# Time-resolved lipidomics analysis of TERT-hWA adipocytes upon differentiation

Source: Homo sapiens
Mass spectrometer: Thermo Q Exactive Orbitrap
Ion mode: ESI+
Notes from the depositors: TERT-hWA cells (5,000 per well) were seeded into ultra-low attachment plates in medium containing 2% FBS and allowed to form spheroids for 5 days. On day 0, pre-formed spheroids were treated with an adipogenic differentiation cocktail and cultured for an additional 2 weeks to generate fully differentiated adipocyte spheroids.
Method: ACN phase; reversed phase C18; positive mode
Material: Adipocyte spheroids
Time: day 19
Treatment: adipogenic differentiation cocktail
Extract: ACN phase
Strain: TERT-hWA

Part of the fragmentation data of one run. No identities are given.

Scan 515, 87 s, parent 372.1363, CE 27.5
> moz 65.9945 h 999
> moz 65.9964 h 170
> moz 71.9081 h 92
> moz 80.9485 h 125
> moz 90.9773 h 163
> moz 97.0053 h 201
> moz 97.0085 h 297
> moz 98.9847 h 314
> moz 174.9925 h 348
> moz 217.1183 h 99
> moz 219.1425 h 98
> moz 278.1353 h 107
> moz 327.0780 h 260
> moz 350.3798 h 118

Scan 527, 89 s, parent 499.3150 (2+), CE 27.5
> moz 80.9487 h 96
> moz 87.0449 h 58
> moz 89.0604 h 259
> moz 90.9773 h 264
> moz 97.0053 h 96
> moz 97.0086 h 106
> moz 105.0705 h 999
> moz 133.0863 h 139
> moz 158.9645 h 457
> moz 164.9210 h 252
> moz 225.1279 h 79
> moz 226.9519 h 597
> moz 697.6072 h 57
> moz 889.9183 h 57

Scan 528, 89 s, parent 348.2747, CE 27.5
> moz 80.9486 h 63
> moz 82.9458 h 112
> moz 88.9978 h 48
> moz 90.9773 h 54
> moz 91.8990 h 54
> moz 96.9226 h 95
> moz 97.0071 h 155
> moz 103.0317 h 58
> moz 164.9208 h 999
> moz 222.8799 h 364
> moz 333.8145 h 52
> moz 334.3878 h 52
> moz 337.8509 h 65

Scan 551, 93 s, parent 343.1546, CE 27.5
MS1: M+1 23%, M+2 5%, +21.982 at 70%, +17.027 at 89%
> moz 66.0350 h 181
> moz 80.9486 h 316
> moz 90.9773 h 143
> moz 97.0082 h 54
> moz 105.0340 h 430
> moz 163.0757 h 999
> moz 164.9209 h 160
> moz 240.2325 h 95

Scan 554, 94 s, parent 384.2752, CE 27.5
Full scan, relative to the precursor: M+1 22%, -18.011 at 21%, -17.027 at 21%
> moz 80.9485 h 368
> moz 97.0063 h 252
> moz 97.0092 h 134
> moz 103.0762 h 161
> moz 128.9987 h 113
> moz 164.9209 h 314
> moz 195.1383 h 336
> moz 209.1178 h 218
> moz 210.1853 h 116
> moz 224.9163 h 112
> moz 227.9669 h 111
> moz 237.1125 h 999
> moz 283.1542 h 171
> moz 293.1759 h 140

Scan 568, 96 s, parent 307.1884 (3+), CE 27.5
> moz 66.3989 h 87
> moz 66.4014 h 80
> moz 66.4031 h 71
> moz 97.0073 h 60
> moz 164.9209 h 999
> moz 180.8948 h 76
> moz 307.1887 h 779

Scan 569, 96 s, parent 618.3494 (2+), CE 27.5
> moz 97.0061 h 168
> moz 111.0446 h 290
> moz 129.0550 h 519
> moz 147.0656 h 269
> moz 183.1017 h 397
> moz 201.1125 h 999
> moz 228.1360 h 676
> moz 228.6378 h 113
> moz 288.9220 h 146
> moz 313.0184 h 93
> moz 328.1887 h 282
> moz 329.1603 h 113
> moz 383.2083 h 129
> moz 401.2170 h 368

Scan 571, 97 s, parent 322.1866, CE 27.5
> moz 59.9498 h 100
> moz 66.0751 h 408
> moz 66.0770 h 999
> moz 80.9487 h 148
> moz 97.0068 h 488
> moz 98.0433 h 109
> moz 104.0592 h 125
> moz 123.0793 h 141
> moz 157.0498 h 145
> moz 180.8944 h 136
> moz 187.0969 h 407
> moz 284.2454 h 132

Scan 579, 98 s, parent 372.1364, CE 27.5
> moz 60.0816 h 155
> moz 66.0359 h 266
> moz 66.0378 h 999
> moz 80.9485 h 137
> moz 90.9773 h 125
> moz 97.0064 h 373
> moz 98.9848 h 304
> moz 159.9858 h 105
> moz 168.9224 h 109
> moz 174.9925 h 292
> moz 176.8343 h 107
> moz 221.8037 h 110
> moz 319.8978 h 106
> moz 327.0784 h 270

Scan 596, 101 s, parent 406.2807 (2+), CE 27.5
> moz 59.4935 h 135
> moz 66.0592 h 523
> moz 66.0611 h 999
> moz 73.4308 h 122
> moz 75.6040 h 118
> moz 97.0079 h 494
> moz 116.9159 h 123
> moz 129.0186 h 142
> moz 143.0691 h 144
> moz 148.8816 h 122
> moz 164.9205 h 620
> moz 185.0812 h 628
> moz 222.8796 h 637
> moz 510.8474 h 143

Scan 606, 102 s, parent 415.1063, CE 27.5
> moz 80.9486 h 307
> moz 90.9773 h 159
> moz 97.0070 h 104
> moz 119.0860 h 443
> moz 220.9349 h 120
> moz 357.1477 h 999

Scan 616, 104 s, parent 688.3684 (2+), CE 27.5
> moz 101.0604 h 149
> moz 111.0446 h 324
> moz 129.0550 h 610
> moz 133.0864 h 221
> moz 147.0655 h 192
> moz 171.1020 h 106
> moz 183.1019 h 332
> moz 198.1027 h 215
> moz 201.1126 h 999
> moz 228.1364 h 327
> moz 298.1541 h 244
> moz 323.1394 h 339
> moz 328.1897 h 102
> moz 401.2179 h 284

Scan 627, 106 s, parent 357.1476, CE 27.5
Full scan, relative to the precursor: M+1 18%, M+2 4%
> moz 82.9456 h 31
> moz 89.8866 h 21
> moz 89.9098 h 20
> moz 90.9774 h 175
> moz 97.0063 h 64
> moz 109.1326 h 22
> moz 164.9206 h 23
> moz 197.9560 h 23
> moz 220.9349 h 208
> moz 231.0776 h 28
> moz 240.1021 h 24
> moz 306.8035 h 26
> moz 309.0798 h 27
> moz 357.1477 h 999

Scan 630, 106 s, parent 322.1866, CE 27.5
> moz 90.9772 h 191
> moz 92.9726 h 158
> moz 97.0074 h 999
> moz 120.8538 h 160
> moz 122.1631 h 208
> moz 153.8403 h 170
> moz 177.9547 h 173
> moz 187.0966 h 393
> moz 240.9421 h 172
> moz 243.1393 h 211
> moz 245.8990 h 203
> moz 286.9683 h 174

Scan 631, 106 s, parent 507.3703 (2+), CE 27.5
> moz 71.0864 h 110
> moz 85.1020 h 114
> moz 87.0448 h 164
> moz 89.0604 h 999
> moz 90.9771 h 78
> moz 97.0070 h 226
> moz 102.0682 h 136
> moz 133.0863 h 821
> moz 177.1126 h 437
> moz 199.1257 h 93
> moz 221.1387 h 130
> moz 306.8529 h 111
> moz 371.1637 h 97
> moz 844.2083 h 79

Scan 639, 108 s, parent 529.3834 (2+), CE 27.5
> moz 80.6046 h 131
> moz 80.9485 h 171
> moz 89.0604 h 909
> moz 91.8023 h 135
> moz 97.0074 h 312
> moz 113.7725 h 141
> moz 133.0863 h 999
> moz 149.1176 h 211
> moz 177.1126 h 307
> moz 180.8937 h 135
> moz 229.4964 h 130
> moz 617.8031 h 144
> moz 656.0509 h 136
> moz 961.7620 h 146

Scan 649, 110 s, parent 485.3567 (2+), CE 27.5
> moz 71.0863 h 168
> moz 85.1019 h 118
> moz 87.0447 h 87
> moz 89.0604 h 879
> moz 97.0080 h 154
> moz 102.0682 h 85
> moz 133.0863 h 999
> moz 134.0898 h 75
> moz 149.1175 h 143
> moz 155.0992 h 63
> moz 164.9207 h 134
> moz 177.1125 h 370
> moz 199.1256 h 133
> moz 221.1386 h 117

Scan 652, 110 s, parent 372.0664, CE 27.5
> moz 81.9786 h 257
> moz 82.9458 h 277
> moz 97.0063 h 999
> moz 98.9848 h 741
> moz 107.0708 h 275
> moz 130.9753 h 214
> moz 174.9927 h 574
> moz 289.8531 h 248
> moz 327.0778 h 316

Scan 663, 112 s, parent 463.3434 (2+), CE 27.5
> moz 65.6770 h 503
> moz 65.6789 h 163
> moz 71.0864 h 185
> moz 85.1018 h 158
> moz 87.0447 h 126
> moz 89.0604 h 958
> moz 97.0060 h 161
> moz 102.0681 h 96
> moz 133.0863 h 999
> moz 149.1177 h 171
> moz 155.0995 h 125
> moz 177.1126 h 381
> moz 199.1254 h 101
> moz 221.1387 h 145

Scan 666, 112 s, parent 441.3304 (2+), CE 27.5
> moz 66.1704 h 126
> moz 66.1727 h 282
> moz 66.1741 h 112
> moz 71.0864 h 250
> moz 85.1018 h 149
> moz 87.0447 h 100
> moz 89.0604 h 690
> moz 90.9773 h 329
> moz 102.0679 h 102
> moz 133.0863 h 999
> moz 149.1175 h 103
> moz 158.9645 h 245
> moz 177.1125 h 355
> moz 221.1386 h 115

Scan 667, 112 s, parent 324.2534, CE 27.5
> moz 57.0708 h 78
> moz 149.0237 h 999
> moz 191.0707 h 80
> moz 205.0862 h 52
> moz 209.0813 h 111

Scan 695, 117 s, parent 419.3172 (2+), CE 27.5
> moz 66.2818 h 459
> moz 71.0864 h 288
> moz 85.1019 h 154
> moz 87.0447 h 120
> moz 89.0604 h 999
> moz 97.0082 h 122
> moz 133.0862 h 877
> moz 149.1177 h 174
> moz 155.0995 h 82
> moz 164.9209 h 176
> moz 177.1125 h 401
> moz 199.1258 h 108
> moz 221.1390 h 81
> moz 283.1765 h 86

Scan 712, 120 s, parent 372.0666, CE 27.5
> moz 66.0527 h 132
> moz 80.9486 h 158
> moz 93.0169 h 127
> moz 97.0055 h 176
> moz 97.0084 h 392
> moz 98.9849 h 290
> moz 154.9081 h 139
> moz 159.0426 h 128
> moz 174.9923 h 314
> moz 220.9768 h 138
> moz 268.2645 h 190
> moz 269.2674 h 999
> moz 285.0334 h 140
> moz 327.0789 h 418

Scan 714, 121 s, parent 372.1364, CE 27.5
> moz 62.9074 h 137
> moz 90.9773 h 525
> moz 97.0059 h 300
> moz 97.0091 h 277
> moz 98.9847 h 404
> moz 110.1077 h 133
> moz 158.9644 h 159
> moz 174.9927 h 304
> moz 247.0899 h 170
> moz 268.2634 h 207
> moz 269.2673 h 999
> moz 327.0781 h 360

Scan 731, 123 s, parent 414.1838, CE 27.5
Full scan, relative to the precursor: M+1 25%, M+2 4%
> moz 52.0437 h 262
> moz 52.9590 h 254
> moz 53.9195 h 290
> moz 57.9310 h 275
> moz 69.9007 h 274
> moz 81.0535 h 280
> moz 87.0448 h 268
> moz 90.9773 h 718
> moz 97.0082 h 581
> moz 119.0901 h 280
> moz 151.8531 h 268
> moz 164.9206 h 412
> moz 327.0786 h 999
> moz 369.1264 h 416

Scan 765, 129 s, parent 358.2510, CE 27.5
> moz 90.9774 h 91
> moz 91.0549 h 999
> moz 97.0063 h 239
> moz 97.0093 h 130
> moz 149.0238 h 407
> moz 159.0210 h 98
> moz 160.8890 h 96
> moz 164.9209 h 971
> moz 215.0836 h 287
> moz 222.8794 h 429
> moz 232.9085 h 98
> moz 244.9456 h 94
> moz 258.7520 h 97
> moz 275.1417 h 127

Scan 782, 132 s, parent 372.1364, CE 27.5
> moz 58.0302 h 306
> moz 80.9492 h 385
> moz 82.9455 h 405
> moz 90.9774 h 861
> moz 97.0060 h 652
> moz 97.0087 h 655
> moz 97.1020 h 440
> moz 98.9848 h 836
> moz 174.9926 h 682
> moz 327.0783 h 999
> moz 346.6756 h 333

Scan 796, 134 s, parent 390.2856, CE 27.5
> moz 72.0848 h 309
> moz 80.9485 h 375
> moz 90.9774 h 644
> moz 97.0063 h 774
> moz 97.0090 h 380
> moz 167.0556 h 512
> moz 171.1317 h 352
> moz 223.0640 h 730
> moz 224.0640 h 772
> moz 225.0433 h 999
> moz 226.0422 h 543
> moz 300.0620 h 802

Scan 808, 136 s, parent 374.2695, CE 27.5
> moz 90.9774 h 429
> moz 97.0056 h 184
> moz 97.0084 h 337
> moz 98.9849 h 427
> moz 163.8869 h 116
> moz 164.9209 h 999
> moz 174.9924 h 191
> moz 187.1123 h 390
> moz 227.1276 h 166
> moz 255.2817 h 120
> moz 291.7231 h 156
> moz 306.8522 h 849
> moz 329.2116 h 311

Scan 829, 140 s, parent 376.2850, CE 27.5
> moz 58.0821 h 58
> moz 59.0147 h 57
> moz 97.0062 h 158
> moz 106.8861 h 62
> moz 164.9211 h 413
> moz 190.9556 h 76
> moz 211.1480 h 104
> moz 253.1954 h 999
> moz 269.8940 h 68
> moz 308.8510 h 60
> moz 313.2170 h 302
> moz 341.8351 h 72

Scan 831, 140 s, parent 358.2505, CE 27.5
> moz 91.0549 h 945
> moz 97.0081 h 309
> moz 149.0238 h 435
> moz 156.1018 h 95
> moz 164.9208 h 999
> moz 196.0423 h 110
> moz 209.0811 h 165
> moz 215.0835 h 308
> moz 222.8795 h 484
> moz 232.9085 h 189
> moz 253.1955 h 361
> moz 275.1408 h 140
> moz 313.2146 h 105
> moz 354.9233 h 94

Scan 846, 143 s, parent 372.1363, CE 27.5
> moz 65.9899 h 999
> moz 65.9919 h 932
> moz 82.9456 h 288
> moz 90.9773 h 244
> moz 97.0059 h 399
> moz 97.0091 h 360
> moz 98.9847 h 504
> moz 152.9654 h 169
> moz 158.9645 h 292
> moz 164.9212 h 204
> moz 174.9926 h 366
> moz 175.1492 h 166
> moz 327.0789 h 453
> moz 350.0089 h 172

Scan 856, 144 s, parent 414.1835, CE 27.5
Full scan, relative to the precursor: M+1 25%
> moz 71.0863 h 615
> moz 82.9457 h 356
> moz 89.0605 h 446
> moz 90.9773 h 765
> moz 97.0079 h 887
> moz 102.1287 h 407
> moz 133.0863 h 327
> moz 164.9208 h 506
> moz 165.0915 h 513
> moz 203.9594 h 317
> moz 255.8333 h 348
> moz 271.1544 h 515
> moz 327.0789 h 999
> moz 369.1246 h 540

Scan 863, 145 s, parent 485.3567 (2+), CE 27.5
> moz 71.0864 h 248
> moz 85.1019 h 191
> moz 87.0447 h 153
> moz 89.0604 h 999
> moz 97.0057 h 88
> moz 107.0709 h 105
> moz 121.0652 h 104
> moz 133.0863 h 915
> moz 149.1176 h 184
> moz 165.0914 h 147
> moz 177.1124 h 303
> moz 221.1390 h 104
> moz 247.2059 h 94
> moz 291.2329 h 157

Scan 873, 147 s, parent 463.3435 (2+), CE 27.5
> moz 66.1426 h 498
> moz 71.0863 h 234
> moz 85.1018 h 273
> moz 87.0447 h 174
> moz 89.0603 h 889
> moz 97.0066 h 154
> moz 107.0709 h 86
> moz 117.0915 h 121
> moz 124.0811 h 78
> moz 133.0862 h 999
> moz 149.1176 h 158
> moz 177.1124 h 429
> moz 199.1255 h 81
> moz 221.1386 h 88

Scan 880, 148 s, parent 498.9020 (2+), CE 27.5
> moz 80.9485 h 121
> moz 89.0605 h 109
> moz 90.9773 h 539
> moz 97.0078 h 135
> moz 105.0703 h 72
> moz 133.0863 h 89
> moz 158.9643 h 734
> moz 164.9208 h 155
> moz 216.9232 h 50
> moz 226.9518 h 999
> moz 294.8790 h 159
> moz 314.2771 h 102
> moz 682.9918 h 49
> moz 909.1451 h 52

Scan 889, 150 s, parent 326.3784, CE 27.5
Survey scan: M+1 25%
> moz 97.0079 h 12
> moz 98.9847 h 72
> moz 117.0913 h 6
> moz 159.0419 h 18
> moz 164.9210 h 6
> moz 174.9926 h 17
> moz 326.3786 h 999

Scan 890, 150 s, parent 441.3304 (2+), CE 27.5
> moz 65.8579 h 160
> moz 65.8599 h 277
> moz 71.0863 h 364
> moz 85.1019 h 252
> moz 87.0447 h 122
> moz 89.0604 h 999
> moz 90.9773 h 435
> moz 97.0078 h 155
> moz 121.0651 h 190
> moz 133.0862 h 891
> moz 149.1175 h 168
> moz 158.9644 h 249
> moz 165.0914 h 251
> moz 177.1125 h 312

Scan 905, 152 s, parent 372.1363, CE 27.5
> moz 60.0816 h 89
> moz 65.9992 h 999
> moz 90.9772 h 150
> moz 97.0055 h 156
> moz 97.0086 h 157
> moz 98.9847 h 230
> moz 101.9795 h 79
> moz 141.8902 h 75
> moz 155.9252 h 80
> moz 159.0423 h 87
> moz 174.9927 h 256
> moz 187.9913 h 77
> moz 263.7545 h 82
> moz 327.0787 h 221

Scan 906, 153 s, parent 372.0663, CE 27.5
> moz 65.9916 h 999
> moz 65.9936 h 739
> moz 74.0592 h 122
> moz 82.9456 h 178
> moz 97.0070 h 606
> moz 98.9847 h 454
> moz 111.9938 h 123
> moz 174.9923 h 359
> moz 235.2620 h 155
> moz 238.1726 h 158
> moz 327.0785 h 421

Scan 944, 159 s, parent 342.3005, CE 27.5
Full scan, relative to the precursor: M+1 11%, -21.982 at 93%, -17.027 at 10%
> moz 52.9221 h 88
> moz 80.9486 h 999
> moz 83.9339 h 96
> moz 90.9773 h 445
> moz 97.0080 h 286
> moz 147.9988 h 117
> moz 164.9210 h 524
> moz 216.9229 h 152
> moz 278.8260 h 111
> moz 301.1421 h 149
> moz 306.8530 h 149
> moz 324.9578 h 153
> moz 340.1783 h 104

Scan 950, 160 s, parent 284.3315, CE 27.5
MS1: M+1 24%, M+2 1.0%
> moz 80.9486 h 47
> moz 83.0862 h 8
> moz 90.9772 h 16
> moz 97.0056 h 9
> moz 97.0086 h 9
> moz 147.9983 h 19
> moz 148.9361 h 5
> moz 164.9208 h 128
> moz 179.8437 h 5
> moz 239.1489 h 7
> moz 262.9133 h 5
> moz 284.3317 h 999

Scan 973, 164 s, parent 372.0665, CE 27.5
> moz 82.9459 h 390
> moz 90.9776 h 375
> moz 97.0074 h 999
> moz 98.9849 h 714
> moz 109.8922 h 272
> moz 124.8908 h 314
> moz 162.8335 h 269
> moz 174.9926 h 554
> moz 327.0778 h 750
> moz 344.7852 h 313
> moz 345.0130 h 305

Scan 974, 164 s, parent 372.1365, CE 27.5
> moz 90.9772 h 539
> moz 97.0071 h 999
> moz 98.9849 h 864
> moz 133.8277 h 169
> moz 159.0419 h 245
> moz 164.8916 h 161
> moz 174.9928 h 457
> moz 252.7532 h 191
> moz 290.2494 h 181
> moz 327.0789 h 554

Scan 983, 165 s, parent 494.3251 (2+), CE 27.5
> moz 86.0971 h 55
> moz 104.1076 h 724
> moz 164.9209 h 105
> moz 184.0737 h 999
> moz 222.8797 h 103
> moz 232.9081 h 173
> moz 290.8674 h 158
> moz 300.8961 h 74
> moz 358.8548 h 45
> moz 369.2979 h 66
> moz 476.3147 h 121
> moz 494.3246 h 214

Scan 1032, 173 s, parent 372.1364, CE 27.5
> moz 90.9773 h 999
> moz 97.0070 h 900
> moz 98.9847 h 620
> moz 104.0977 h 298
> moz 107.9674 h 641
> moz 129.0407 h 324
> moz 156.0572 h 288
> moz 174.9925 h 954
> moz 186.1176 h 333
> moz 221.7522 h 349
> moz 295.1288 h 309
> moz 312.7756 h 274
> moz 327.0781 h 795
> moz 343.3611 h 337

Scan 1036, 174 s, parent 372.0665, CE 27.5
> moz 51.0642 h 256
> moz 82.9456 h 394
> moz 90.9773 h 335
> moz 97.0061 h 612
> moz 97.0088 h 394
> moz 98.0376 h 373
> moz 98.9848 h 999
> moz 172.1420 h 340
> moz 174.9925 h 729
> moz 191.7736 h 245
> moz 205.2462 h 248
> moz 327.0792 h 890

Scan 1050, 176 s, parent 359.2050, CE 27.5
> moz 65.8918 h 425
> moz 80.9486 h 43
> moz 96.9224 h 46
> moz 97.0056 h 52
> moz 97.0088 h 77
> moz 164.9208 h 999
> moz 222.8796 h 538
> moz 232.9083 h 98

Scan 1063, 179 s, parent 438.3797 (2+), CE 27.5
> moz 65.9300 h 173
> moz 65.9320 h 215
> moz 80.9484 h 75
> moz 89.0604 h 705
> moz 90.9773 h 89
> moz 97.0064 h 105
> moz 133.0863 h 999
> moz 151.0966 h 101
> moz 158.9644 h 95
> moz 164.9207 h 155
> moz 177.1125 h 120
> moz 195.1233 h 118
> moz 216.9230 h 71
> moz 239.1493 h 944

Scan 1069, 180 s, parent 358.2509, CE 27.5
> moz 59.0500 h 174
> moz 91.0549 h 999
> moz 97.0074 h 264
> moz 107.8497 h 85
> moz 117.0288 h 88
> moz 149.0235 h 406
> moz 164.9210 h 838
> moz 191.0708 h 112
> moz 215.0839 h 293
> moz 222.8796 h 280
> moz 232.9089 h 106
> moz 275.1414 h 148
> moz 325.7668 h 79
> moz 327.3367 h 83

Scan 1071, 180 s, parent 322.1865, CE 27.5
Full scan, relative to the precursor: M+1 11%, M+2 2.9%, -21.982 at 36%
> moz 57.0710 h 378
> moz 90.9772 h 527
> moz 97.0076 h 999
> moz 101.8584 h 437
> moz 115.0098 h 366
> moz 121.1013 h 442
> moz 151.0968 h 697
> moz 157.0498 h 563
> moz 163.1341 h 440
> moz 187.0968 h 875

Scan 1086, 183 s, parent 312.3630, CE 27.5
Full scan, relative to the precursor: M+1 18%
> moz 66.0080 h 173
> moz 66.0099 h 38
> moz 90.9773 h 53
> moz 91.0548 h 45
> moz 97.0061 h 49
> moz 97.0094 h 29
> moz 98.9849 h 112
> moz 107.9673 h 38
> moz 155.0471 h 23
> moz 158.9647 h 19
> moz 164.9210 h 36
> moz 211.1099 h 34
> moz 249.9968 h 19
> moz 312.3629 h 999

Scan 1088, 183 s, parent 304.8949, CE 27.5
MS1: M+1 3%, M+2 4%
> moz 90.9773 h 999
> moz 97.0081 h 47

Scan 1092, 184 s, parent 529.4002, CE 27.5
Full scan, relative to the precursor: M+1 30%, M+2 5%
> moz 184.0738 h 999

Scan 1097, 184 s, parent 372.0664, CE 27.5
> moz 90.9774 h 79
> moz 91.9843 h 45
> moz 97.0078 h 102
> moz 98.9847 h 220
> moz 101.0063 h 46
> moz 174.9927 h 126
> moz 218.9192 h 46
> moz 283.2636 h 999
> moz 299.2056 h 42
> moz 327.0783 h 90

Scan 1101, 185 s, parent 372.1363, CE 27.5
> moz 60.0816 h 54
> moz 82.9456 h 66
> moz 90.9773 h 147
> moz 97.0066 h 156
> moz 97.0094 h 51
> moz 98.9846 h 178
> moz 159.7984 h 59
> moz 164.0960 h 52
> moz 174.9924 h 147
> moz 175.9210 h 52
> moz 193.9989 h 59
> moz 195.9804 h 57
> moz 283.2636 h 999
> moz 327.0788 h 145

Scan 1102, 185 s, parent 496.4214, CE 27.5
> moz 184.0737 h 999

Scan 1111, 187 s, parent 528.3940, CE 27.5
> moz 65.8982 h 96
> moz 86.0971 h 43
> moz 184.0738 h 999

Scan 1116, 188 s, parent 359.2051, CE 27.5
> moz 80.9486 h 47
> moz 91.0550 h 77
> moz 96.9223 h 49
> moz 97.0082 h 56
> moz 164.9208 h 999
> moz 185.1547 h 44
> moz 222.8795 h 563
> moz 232.9083 h 138

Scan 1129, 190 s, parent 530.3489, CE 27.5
> moz 133.1015 h 98
> moz 184.0737 h 999
> moz 185.0771 h 231

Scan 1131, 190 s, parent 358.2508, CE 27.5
> moz 66.0099 h 262
> moz 66.0118 h 579
> moz 91.0548 h 739
> moz 97.0063 h 202
> moz 149.0236 h 435
> moz 164.9209 h 999
> moz 191.0706 h 160
> moz 209.0816 h 102
> moz 215.0836 h 312
> moz 222.8795 h 578
> moz 232.9085 h 220
> moz 271.1461 h 101
> moz 275.1411 h 146
> moz 341.2120 h 544

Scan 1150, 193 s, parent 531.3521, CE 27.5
> moz 65.8936 h 297
> moz 86.0972 h 54
> moz 97.0067 h 96
> moz 133.1015 h 203
> moz 134.1049 h 70
> moz 167.9805 h 47
> moz 184.0737 h 999
> moz 185.0772 h 347
> moz 186.0779 h 251

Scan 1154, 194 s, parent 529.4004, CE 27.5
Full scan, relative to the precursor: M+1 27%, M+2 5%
> moz 104.1076 h 45
> moz 184.0737 h 999

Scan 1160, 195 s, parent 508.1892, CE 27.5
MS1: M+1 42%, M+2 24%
> moz 64.0700 h 287
> moz 90.9773 h 646
> moz 97.0077 h 999
> moz 158.1389 h 285
> moz 158.9648 h 558
> moz 164.9211 h 275
> moz 223.0643 h 576
> moz 299.0623 h 821
> moz 306.8507 h 440
> moz 327.3427 h 367
> moz 351.3032 h 289
> moz 355.0693 h 369
> moz 361.1497 h 288
> moz 477.8377 h 375

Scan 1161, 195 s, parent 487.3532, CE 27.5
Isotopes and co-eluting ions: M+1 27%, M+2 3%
> moz 65.8946 h 223
> moz 97.0089 h 41
> moz 346.3338 h 999

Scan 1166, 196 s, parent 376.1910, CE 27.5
> moz 65.9935 h 145
> moz 65.9955 h 85
> moz 78.8836 h 19
> moz 78.9272 h 19
> moz 97.0073 h 80
> moz 100.0834 h 19
> moz 130.9392 h 19
> moz 146.8150 h 18
> moz 164.0402 h 20
> moz 164.9207 h 102
> moz 222.8795 h 78
> moz 316.2352 h 33
> moz 376.1914 h 999

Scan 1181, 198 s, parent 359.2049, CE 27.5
> moz 83.0122 h 43
> moz 91.0549 h 102
> moz 97.0072 h 132
> moz 143.9835 h 45
> moz 161.8196 h 40
> moz 164.9209 h 999
> moz 222.8797 h 640
> moz 232.9086 h 132
> moz 239.0345 h 40
> moz 320.9890 h 43

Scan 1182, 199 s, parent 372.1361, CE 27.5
> moz 57.0788 h 219
> moz 82.9456 h 316
> moz 90.9773 h 782
> moz 91.0581 h 681
> moz 96.9622 h 195
> moz 97.0063 h 389
> moz 97.0088 h 285
> moz 98.9848 h 999
> moz 174.9926 h 442
> moz 194.9620 h 220
> moz 214.1573 h 236
> moz 226.2345 h 236
> moz 283.2632 h 446
> moz 327.0789 h 612

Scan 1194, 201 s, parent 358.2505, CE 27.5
> moz 55.0210 h 95
> moz 91.0549 h 999
> moz 97.0060 h 191
> moz 97.0088 h 204
> moz 98.9635 h 91
> moz 149.0237 h 539
> moz 152.9970 h 94
> moz 164.9209 h 896
> moz 209.0820 h 142
> moz 215.0837 h 584
> moz 222.8792 h 487
> moz 228.1546 h 117
> moz 275.1410 h 151

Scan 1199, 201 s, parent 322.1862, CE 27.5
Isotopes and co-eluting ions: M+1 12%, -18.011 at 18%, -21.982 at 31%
> moz 58.0447 h 415
> moz 79.0904 h 483
> moz 97.0058 h 517
> moz 97.0085 h 999
> moz 150.9632 h 458
> moz 151.0971 h 438
> moz 157.0499 h 573
> moz 187.0970 h 793
> moz 211.0475 h 456
> moz 264.9183 h 540
> moz 271.8327 h 430
> moz 278.1785 h 441
> moz 299.0621 h 754

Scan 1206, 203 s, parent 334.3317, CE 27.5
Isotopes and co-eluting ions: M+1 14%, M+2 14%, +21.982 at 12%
> moz 57.0708 h 455
> moz 80.9485 h 336
> moz 85.1019 h 390
> moz 89.0601 h 364
> moz 97.0064 h 999
> moz 113.0595 h 314
> moz 163.9188 h 333
> moz 164.9211 h 474
> moz 175.0294 h 336
> moz 227.0736 h 333
> moz 307.1779 h 349

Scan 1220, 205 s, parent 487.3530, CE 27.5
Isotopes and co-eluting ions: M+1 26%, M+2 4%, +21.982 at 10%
> moz 62.0609 h 172
> moz 97.0066 h 51
> moz 155.0105 h 41
> moz 315.3389 h 89
> moz 346.3338 h 999

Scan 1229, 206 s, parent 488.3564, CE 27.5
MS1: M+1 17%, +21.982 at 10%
> moz 62.0610 h 165
> moz 80.9486 h 148
> moz 90.9773 h 107
> moz 97.0063 h 63
> moz 97.0092 h 42
> moz 158.9645 h 171
> moz 216.9233 h 184
> moz 226.9517 h 123
> moz 316.3423 h 81
> moz 346.3347 h 116
> moz 347.3373 h 999

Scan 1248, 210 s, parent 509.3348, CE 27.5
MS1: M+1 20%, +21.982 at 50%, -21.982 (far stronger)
> moz 90.9773 h 125
> moz 97.0055 h 43
> moz 97.0084 h 68
> moz 158.9648 h 86
> moz 195.0033 h 57
> moz 346.3337 h 189
> moz 448.2816 h 178
> moz 466.2929 h 999
> moz 509.3354 h 73

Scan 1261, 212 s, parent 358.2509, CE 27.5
> moz 57.0707 h 103
> moz 70.0237 h 90
> moz 81.9432 h 82
> moz 85.0407 h 82
> moz 91.0549 h 999
> moz 97.0083 h 273
> moz 122.9781 h 86
> moz 149.0238 h 562
> moz 164.9211 h 682
> moz 215.0836 h 503
> moz 222.1457 h 106
> moz 222.8798 h 254
> moz 275.1414 h 103
> moz 292.1403 h 92

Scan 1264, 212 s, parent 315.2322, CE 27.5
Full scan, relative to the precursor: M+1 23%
> moz 129.0551 h 8
> moz 315.2325 h 999

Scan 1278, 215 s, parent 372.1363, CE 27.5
> moz 60.0816 h 244
> moz 82.9457 h 259
> moz 90.9773 h 844
> moz 97.0052 h 279
> moz 97.0085 h 778
> moz 98.9847 h 999
> moz 107.9675 h 247
> moz 159.0424 h 256
> moz 164.9210 h 270
> moz 174.9925 h 565
> moz 228.9920 h 213
> moz 230.8984 h 209
> moz 264.0623 h 273
> moz 327.0789 h 630

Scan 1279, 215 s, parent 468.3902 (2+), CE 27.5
> moz 66.1675 h 143
> moz 66.1694 h 504
> moz 80.9486 h 167
> moz 89.0604 h 999
> moz 90.9774 h 100
> moz 97.0078 h 196
> moz 128.9539 h 345
> moz 133.0863 h 963
> moz 149.1175 h 112
> moz 177.1125 h 383
> moz 216.9232 h 149
> moz 239.1489 h 85
> moz 264.9291 h 114
> moz 283.1758 h 811

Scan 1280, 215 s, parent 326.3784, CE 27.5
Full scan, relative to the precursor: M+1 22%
> moz 59.0500 h 22
> moz 97.0086 h 29
> moz 98.9848 h 455
> moz 117.0916 h 25
> moz 159.0421 h 128
> moz 164.9213 h 20
> moz 174.9926 h 88
> moz 235.0496 h 23
> moz 326.3787 h 999

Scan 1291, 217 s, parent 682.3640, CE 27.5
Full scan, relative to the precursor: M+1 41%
> moz 51.0434 h 71
> moz 80.9486 h 78
> moz 97.0070 h 331
> moz 216.9232 h 269
> moz 226.9521 h 211
> moz 326.9424 h 75
> moz 393.0872 h 110
> moz 407.3252 h 87
> moz 469.1208 h 77
> moz 486.7982 h 69
> moz 525.1835 h 421
> moz 581.2437 h 999
> moz 637.3071 h 429
> moz 670.9946 h 72

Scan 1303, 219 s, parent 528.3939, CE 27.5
> moz 86.0972 h 102
> moz 97.0060 h 51
> moz 104.1075 h 762
> moz 184.0737 h 999
> moz 510.3835 h 81
> moz 528.3950 h 94

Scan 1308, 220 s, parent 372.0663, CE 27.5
> moz 60.0816 h 227
> moz 65.9940 h 999
> moz 65.9960 h 934
> moz 79.9338 h 175
> moz 82.9455 h 225
> moz 90.9774 h 188
> moz 97.0058 h 289
> moz 97.0089 h 332
> moz 98.9848 h 659
> moz 107.9674 h 199
> moz 133.0862 h 210
> moz 174.9927 h 505
> moz 251.0005 h 221
> moz 327.0784 h 544

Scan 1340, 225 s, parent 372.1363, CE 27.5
> moz 66.0433 h 999
> moz 66.0453 h 238
> moz 77.1106 h 108
> moz 82.9455 h 134
> moz 90.9774 h 421
> moz 97.0069 h 437
> moz 98.9848 h 487
> moz 114.8427 h 114
> moz 174.9924 h 243
> moz 195.8557 h 119
> moz 246.2236 h 114
> moz 300.2047 h 114
> moz 327.0786 h 209
> moz 369.9280 h 120

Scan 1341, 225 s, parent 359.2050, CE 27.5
> moz 97.0072 h 46
> moz 164.9209 h 533
> moz 222.8796 h 316
> moz 232.9086 h 93
> moz 257.1539 h 55
> moz 341.2118 h 999

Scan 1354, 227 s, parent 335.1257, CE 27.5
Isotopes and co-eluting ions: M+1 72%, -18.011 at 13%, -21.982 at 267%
> moz 57.0707 h 169
> moz 71.0862 h 197
> moz 80.9486 h 201
> moz 82.9456 h 180
> moz 89.0605 h 137
> moz 97.0056 h 215
> moz 97.0089 h 204
> moz 149.0236 h 552
> moz 164.9209 h 218
> moz 209.0816 h 112
> moz 293.1292 h 83
> moz 322.8665 h 80
> moz 332.0889 h 79
> moz 335.1258 h 999

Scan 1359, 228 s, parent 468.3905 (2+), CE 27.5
> moz 66.1943 h 108
> moz 66.1961 h 526
> moz 80.9486 h 178
> moz 89.0604 h 915
> moz 90.9773 h 151
> moz 97.0083 h 179
> moz 128.9539 h 388
> moz 133.0863 h 999
> moz 149.1176 h 151
> moz 158.9648 h 102
> moz 177.1126 h 321
> moz 206.8940 h 90
> moz 216.9232 h 243
> moz 283.1752 h 729

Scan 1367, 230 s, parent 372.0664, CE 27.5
> moz 82.9456 h 351
> moz 90.9773 h 557
> moz 91.0579 h 487
> moz 97.0063 h 673
> moz 98.9848 h 954
> moz 136.0629 h 271
> moz 173.1790 h 276
> moz 174.9926 h 590
> moz 204.8156 h 297
> moz 264.0131 h 279
> moz 269.2682 h 427
> moz 280.8613 h 293
> moz 327.0790 h 999

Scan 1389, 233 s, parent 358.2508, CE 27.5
> moz 51.0759 h 79
> moz 68.0853 h 103
> moz 82.0261 h 91
> moz 91.0549 h 867
> moz 95.9064 h 94
> moz 97.0075 h 272
> moz 149.0237 h 695
> moz 164.9207 h 999
> moz 190.8004 h 106
> moz 215.0835 h 588
> moz 222.8793 h 405
> moz 238.0812 h 103
> moz 275.1412 h 106
> moz 315.2631 h 83

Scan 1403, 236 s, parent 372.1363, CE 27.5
> moz 90.9775 h 568
> moz 97.0061 h 447
> moz 97.0087 h 242
> moz 98.9848 h 999
> moz 138.1052 h 235
> moz 155.1704 h 215
> moz 164.9211 h 254
> moz 174.9926 h 528
> moz 227.9181 h 203
> moz 229.7564 h 202
> moz 267.7001 h 196
> moz 294.9380 h 207
> moz 310.2141 h 224
> moz 327.0792 h 352

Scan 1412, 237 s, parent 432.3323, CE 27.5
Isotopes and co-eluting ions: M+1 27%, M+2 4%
> moz 65.9019 h 174
> moz 65.9041 h 999
> moz 65.9057 h 231
> moz 65.9071 h 135
> moz 80.9485 h 76
> moz 90.9774 h 317
> moz 97.0084 h 236
> moz 158.9645 h 153
> moz 159.9678 h 89
> moz 180.7976 h 75
> moz 306.8522 h 261
> moz 335.7164 h 86
> moz 358.0007 h 83
> moz 410.0621 h 82

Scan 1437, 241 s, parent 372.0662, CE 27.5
> moz 58.9112 h 289
> moz 67.9622 h 291
> moz 82.9457 h 379
> moz 97.0052 h 591
> moz 97.0083 h 973
> moz 97.1297 h 326
> moz 98.9847 h 663
> moz 99.9867 h 264
> moz 108.9894 h 254
> moz 174.9926 h 999
> moz 275.7152 h 329
> moz 327.0790 h 759
